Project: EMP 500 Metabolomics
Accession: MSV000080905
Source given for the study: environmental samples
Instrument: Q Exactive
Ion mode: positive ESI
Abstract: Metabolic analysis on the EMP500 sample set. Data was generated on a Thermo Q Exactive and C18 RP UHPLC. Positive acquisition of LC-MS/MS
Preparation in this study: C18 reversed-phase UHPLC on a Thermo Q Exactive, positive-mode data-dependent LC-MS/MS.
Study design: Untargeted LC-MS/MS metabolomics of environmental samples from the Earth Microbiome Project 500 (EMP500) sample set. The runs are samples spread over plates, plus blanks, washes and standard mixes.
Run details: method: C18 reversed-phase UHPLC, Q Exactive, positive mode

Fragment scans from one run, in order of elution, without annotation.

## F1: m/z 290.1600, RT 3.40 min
vs [70-100%]:
249.1284
w [0-10%]:
250.1315, 271.2102

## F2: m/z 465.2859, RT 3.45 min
vs [70-100%]:
237.1308, 239.1466, 251.1464
s [30-70%]:
215.1467, 227.1466, 229.1622
m [10-30%]:
177.0733, 238.1341, 249.1307, 263.1463

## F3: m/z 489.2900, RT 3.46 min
vs [70-100%]:
239.1466, 251.1463
s [30-70%]:
229.1622, 249.1307, 261.1306, 263.1462
m [10-30%]:
215.1467, 227.1465, 237.1306, 241.1622

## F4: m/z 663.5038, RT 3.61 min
vs [70-100%]:
288.2894
m [10-30%]:
106.0860, 217.1625, 289.2929, 375.2388
w [0-10%]:
88.0760, 241.1623, 376.2420

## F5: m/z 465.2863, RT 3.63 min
vs [70-100%]:
249.1308
s [30-70%]:
237.1309
m [10-30%]:
217.1623, 229.1622
w [0-10%]:
161.0421, 163.0578, 175.0577, 189.0733, 241.1622, 250.1341

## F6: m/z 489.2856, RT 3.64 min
vs [70-100%]:
249.1308
s [30-70%]:
241.1622, 261.1309
m [10-30%]:
217.1623, 229.1622, 237.1309, 253.1620
w [0-10%]:
175.0577, 189.0733, 273.1314

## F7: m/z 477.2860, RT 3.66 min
vs [70-100%]:
249.1308
s [30-70%]:
229.1622, 261.1309
m [10-30%]:
175.0577, 217.1623, 237.1308, 241.1622
w [0-10%]:
161.0420, 189.0732, 250.1342

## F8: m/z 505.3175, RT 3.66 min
vs [70-100%]:
253.1621, 265.1620
s [30-70%]:
241.1622, 277.1620
m [10-30%]:
217.1623, 229.1622, 243.1781, 263.1462, 289.1633
w [0-10%]:
254.1657

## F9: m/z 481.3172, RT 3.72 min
vs [70-100%]:
241.1622, 265.1620
s [30-70%]:
217.1623, 229.1622, 253.1621
w [0-10%]:
77.0057, 95.0855, 242.1658, 251.1464, 266.1652

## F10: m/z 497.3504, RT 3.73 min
vs [70-100%]:
243.1780, 255.1779
m [10-30%]:
241.1622, 242.1657, 244.1818, 244.2634, 256.1817, 267.1783
w [0-10%]:
253.1622, 254.1657

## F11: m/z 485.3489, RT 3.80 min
vs [70-100%]:
243.1777
s [30-70%]:
255.1777
m [10-30%]:
231.1779
w [0-10%]:
95.0855, 97.1012, 109.1012, 123.1168, 244.1811, 256.1811, 267.1777

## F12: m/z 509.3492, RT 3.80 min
vs [70-100%]:
255.1777
s [30-70%]:
267.1777
m [10-30%]:
243.1778
w [0-10%]:
109.1012, 244.1814, 256.1811, 265.1620, 268.1811, 279.1781

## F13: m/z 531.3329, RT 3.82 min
vs [70-100%]:
255.1777, 277.1613
s [30-70%]:
243.1777, 265.1621, 267.1776, 289.1617
m [10-30%]:
231.1779, 301.1618
w [0-10%]:
256.1811, 278.1645

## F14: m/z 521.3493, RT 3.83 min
vs [70-100%]:
255.1777, 267.1776
m [10-30%]:
256.1810, 279.1778
w [0-10%]:
243.1777, 265.1624, 268.1810

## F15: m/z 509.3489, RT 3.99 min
vs [70-100%]:
267.1777, 279.1776
s [30-70%]:
231.1779, 243.1778, 255.1778
w [0-10%]:
95.0855, 109.1012, 119.0856, 268.1812, 280.1810

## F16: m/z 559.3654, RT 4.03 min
vs [70-100%]:
269.1935, 291.1774
s [30-70%]:
281.1938
m [10-30%]:
257.1937, 279.1779, 292.1808, 293.1948, 303.1776
w [0-10%]:
267.1779, 280.1809

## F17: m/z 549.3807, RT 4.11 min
vs [70-100%]:
281.1932
s [30-70%]:
269.1934
m [10-30%]:
257.1935, 282.1967, 293.1933
w [0-10%]:
245.1935, 270.1969, 279.1779, 294.1968, 305.1937

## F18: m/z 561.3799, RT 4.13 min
vs [70-100%]:
281.1933, 293.1934
s [30-70%]:
269.1934
m [10-30%]:
257.1935, 282.1968, 305.1937
w [0-10%]:
245.1936, 270.1974, 291.1775, 294.1966

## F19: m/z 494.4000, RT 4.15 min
vs [70-100%]:
250.2167
s [30-70%]:
245.1935, 265.1622
m [10-30%]:
238.2168, 262.2166
w [0-10%]:
251.2201, 252.1388, 257.1934, 263.2198, 264.1382

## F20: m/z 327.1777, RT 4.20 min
vs [70-100%]:
327.1788
w [0-10%]:
81.0701, 95.0856, 105.0700, 181.1015, 195.1173, 277.1956, 298.2159, 308.2000, 310.2149

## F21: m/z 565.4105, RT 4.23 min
vs [70-100%]:
283.2094
m [10-30%]:
281.1933, 282.1972, 284.2132, 295.2103
w [0-10%]:
269.1938, 271.2106, 293.1932, 294.1964, 296.2135

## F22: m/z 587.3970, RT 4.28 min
vs [70-100%]:
283.2091, 305.1930
s [30-70%]:
295.2094
m [10-30%]:
271.2096, 281.1937, 284.2125, 293.1935, 306.1964, 307.2102, 317.1939

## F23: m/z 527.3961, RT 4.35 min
vs [70-100%]:
283.2092
s [30-70%]:
245.1935
m [10-30%]:
257.1935, 271.2093
w [0-10%]:
109.1013, 123.1169, 259.2093, 269.1933, 281.1933, 284.2126

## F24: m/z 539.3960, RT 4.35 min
vs [70-100%]:
295.2089
s [30-70%]:
283.2090
m [10-30%]:
245.1933, 257.1934, 269.1934, 271.2092, 281.1934
w [0-10%]:
259.2094, 293.1935, 296.2125

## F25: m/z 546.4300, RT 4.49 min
vs [70-100%]:
276.2321, 288.2320
s [30-70%]:
264.2322, 271.2092
m [10-30%]:
259.2092, 283.2088
w [0-10%]:
277.2357, 287.2197, 289.2352, 297.2246

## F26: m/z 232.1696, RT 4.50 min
vs [70-100%]:
232.1679
m [10-30%]:
57.0704, 69.0702, 71.0858, 77.0058, 83.0857, 95.0855, 97.1013, 176.1082, 190.1227

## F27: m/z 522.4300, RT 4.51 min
vs [70-100%]:
264.2320
s [30-70%]:
259.2089
m [10-30%]:
252.2322, 276.2318
w [0-10%]:
119.0490, 260.2124, 265.2357, 271.2091

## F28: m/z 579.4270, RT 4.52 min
vs [70-100%]:
297.2243
s [30-70%]:
283.2088
m [10-30%]:
295.2086, 309.2249, 321.2254
w [0-10%]:
271.2088, 284.2125, 298.2275, 307.2084, 308.2116

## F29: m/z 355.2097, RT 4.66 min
vs [70-100%]:
355.2099
w [0-10%]:
59.0608, 81.0700, 95.0855, 109.1012, 169.1014, 195.1171, 305.2264, 312.2312, 336.2318

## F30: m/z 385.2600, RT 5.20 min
vs [70-100%]:
385.2566
m [10-30%]:
95.0855, 109.1011
w [0-10%]:
59.0608, 69.0702, 80.9479, 81.0702, 169.1010, 183.1163, 197.1333

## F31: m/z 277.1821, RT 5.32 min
vs [70-100%]:
262.1589, 277.1842
m [10-30%]:
248.1434
w [0-10%]:
80.9482, 208.1115, 222.1276, 230.8809, 234.1276, 248.8910, 263.1622

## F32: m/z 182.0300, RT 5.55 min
vs [70-100%]:
117.9905, 136.0011
s [30-70%]:
113.9638
m [10-30%]:
131.9743, 141.9588, 159.0177, 159.9695
w [0-10%]:
58.9539, 99.9799, 141.0064

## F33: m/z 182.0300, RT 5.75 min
vs [70-100%]:
117.9905, 136.0011
s [30-70%]:
113.9638
m [10-30%]:
131.9742, 159.0170
w [0-10%]:
99.9798, 116.9720, 140.0826, 141.0065, 159.9692

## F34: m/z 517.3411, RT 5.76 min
vs [70-100%]:
80.9480
s [30-70%]:
214.1598, 226.1590, 228.1752, 240.1751, 242.1898, 256.2060, 270.2220
m [10-30%]:
82.9450, 254.1912

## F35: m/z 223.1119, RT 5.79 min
vs [70-100%]:
223.1122
m [10-30%]:
155.9749, 177.9565, 200.9725
w [0-10%]:
82.9451, 113.9638, 156.9827, 159.9696, 174.9936, 177.0181

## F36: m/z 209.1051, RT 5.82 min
vs [70-100%]:
150.0664
s [30-70%]:
84.9598
m [10-30%]:
102.9703, 125.9865, 143.9970, 168.0769
w [0-10%]:
80.9480, 82.9451, 85.9632, 120.9809

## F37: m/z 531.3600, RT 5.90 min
vs [70-100%]:
80.9480
s [30-70%]:
82.9450
m [10-30%]:
214.1596, 226.1582, 228.1744, 240.1755, 254.1904, 256.2056, 268.2055, 270.2210

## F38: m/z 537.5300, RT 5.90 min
vs [70-100%]:
282.2784
s [30-70%]:
80.9480, 281.2948
m [10-30%]:
82.9451, 299.3051
w [0-10%]:
73.0288, 89.0598, 133.0861, 283.1761, 283.2795

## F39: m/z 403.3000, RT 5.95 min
vs [70-100%]:
80.9480, 403.3058
s [30-70%]:
82.9452
w [0-10%]:
95.0860, 132.9307, 173.8519, 184.8901, 396.8911

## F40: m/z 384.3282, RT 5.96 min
vs [70-100%]:
384.3266
s [30-70%]:
80.9481
m [10-30%]:
82.9450
w [0-10%]:
57.0703, 96.9219, 101.0710, 235.2545, 278.7155, 313.9393, 341.9028

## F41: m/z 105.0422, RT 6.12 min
vs [70-100%]:
60.9582, 64.0162
s [30-70%]:
61.0400, 81.0144
m [10-30%]:
60.0448, 61.0482, 62.9296, 64.9278, 90.0197, 105.0448

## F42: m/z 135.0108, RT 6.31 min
vs [70-100%]:
71.0294
m [10-30%]:
80.0345, 83.0379, 91.0007
w [0-10%]:
62.0242, 79.0214, 93.0369, 94.0449, 100.0059, 100.0144

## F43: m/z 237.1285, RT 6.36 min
vs [70-100%]:
237.1295
s [30-70%]:
80.9480
w [0-10%]:
82.9452, 104.9448

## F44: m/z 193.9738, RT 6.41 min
vs [70-100%]:
130.0167
s [30-70%]:
129.0203
m [10-30%]:
102.0218, 128.0192, 147.0311, 148.0271
w [0-10%]:
80.9481, 112.0063, 126.0661, 153.0323

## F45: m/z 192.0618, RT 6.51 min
vs [70-100%]:
128.0193
m [10-30%]:
100.0244, 146.0299
w [0-10%]:
86.9927, 105.0033, 110.0087, 118.0349, 129.0201, 151.0355

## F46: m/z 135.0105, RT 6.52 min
vs [70-100%]:
71.0294
m [10-30%]:
80.0346, 83.0379
w [0-10%]:
62.0242, 72.0280, 91.0007, 94.0451, 100.0059, 100.0141, 100.0242

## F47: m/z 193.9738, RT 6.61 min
vs [70-100%]:
130.0169
s [30-70%]:
129.0203
m [10-30%]:
102.0222, 112.0064, 128.0194, 148.0276
w [0-10%]:
80.9480, 147.0313, 152.0812, 153.0331

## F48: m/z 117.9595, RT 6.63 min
vs [70-100%]:
62.9903, 72.0812, 76.9283, 95.0121, 115.9640
s [30-70%]:
75.0555, 81.0450, 97.0098, 100.1120, 101.8886

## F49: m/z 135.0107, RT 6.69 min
vs [70-100%]:
71.0295
m [10-30%]:
80.0346, 83.0379
w [0-10%]:
62.0242, 72.0282, 91.0006, 94.0452, 100.0060, 100.0143, 100.0243

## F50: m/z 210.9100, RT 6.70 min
vs [70-100%]:
80.9481
s [30-70%]:
168.0769
m [10-30%]:
82.9451, 146.0299, 150.0663
w [0-10%]:
86.9559, 119.9574, 147.0318, 164.0408, 169.0809

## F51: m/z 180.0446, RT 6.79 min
vs [70-100%]:
116.9720
s [30-70%]:
139.9881
m [10-30%]:
56.9653, 84.9599
w [0-10%]:
97.9913, 98.9614, 116.0021, 128.0193, 134.0125, 135.0079

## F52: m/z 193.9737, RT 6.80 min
vs [70-100%]:
130.0168
s [30-70%]:
129.0204
m [10-30%]:
80.9480, 102.0221, 128.0194, 148.0275
w [0-10%]:
101.0253, 135.0444, 147.0313, 152.0821

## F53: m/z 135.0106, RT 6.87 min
vs [70-100%]:
71.0294
m [10-30%]:
80.0346, 83.0381
w [0-10%]:
62.0241, 72.0282, 91.0006, 94.0452, 100.0059, 100.0146, 100.0243

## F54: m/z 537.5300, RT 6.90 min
vs [70-100%]:
282.2787
s [30-70%]:
80.9481
m [10-30%]:
281.2950, 299.3042
w [0-10%]:
62.9353, 82.9452, 283.2819, 375.0890, 509.9066

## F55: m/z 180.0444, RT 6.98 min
vs [70-100%]:
116.9721
s [30-70%]:
139.9881
m [10-30%]:
56.9653, 84.9599, 97.9914, 98.9615, 128.0193, 135.0082
w [0-10%]:
116.0021, 116.9973

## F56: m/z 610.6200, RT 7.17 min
vs [70-100%]:
282.2791, 310.3095
s [30-70%]:
80.9482
m [10-30%]:
281.2951, 299.3051, 309.3257, 327.3376, 565.5692
w [0-10%]:
82.9452, 566.5692

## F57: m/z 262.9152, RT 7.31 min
vs [70-100%]:
80.9480
s [30-70%]:
90.9767
m [10-30%]:
58.0656
w [0-10%]:
57.0704, 82.9450, 84.9597, 216.9013, 234.9105

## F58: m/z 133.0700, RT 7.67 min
vs [70-100%]:
98.0181
s [30-70%]:
89.0021, 89.0129, 98.0078
m [10-30%]:
56.9653, 90.0008, 117.9596, 133.0679
w [0-10%]:
77.0058, 107.0235

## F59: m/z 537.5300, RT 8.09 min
vs [70-100%]:
282.2788
m [10-30%]:
80.9480, 281.2947, 299.3051
w [0-10%]:
82.9451, 283.2813

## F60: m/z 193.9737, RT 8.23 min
vs [70-100%]:
130.0168
s [30-70%]:
129.0204
m [10-30%]:
84.9599, 102.0220, 128.0193, 135.0442, 148.0272
w [0-10%]:
101.0253, 112.0063, 147.0311

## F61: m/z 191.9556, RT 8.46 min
vs [70-100%]:
135.0442
s [30-70%]:
58.0656
m [10-30%]:
151.9377, 170.9730, 188.9248
w [0-10%]:
111.9684, 133.9267, 141.9710, 142.9781, 169.9485
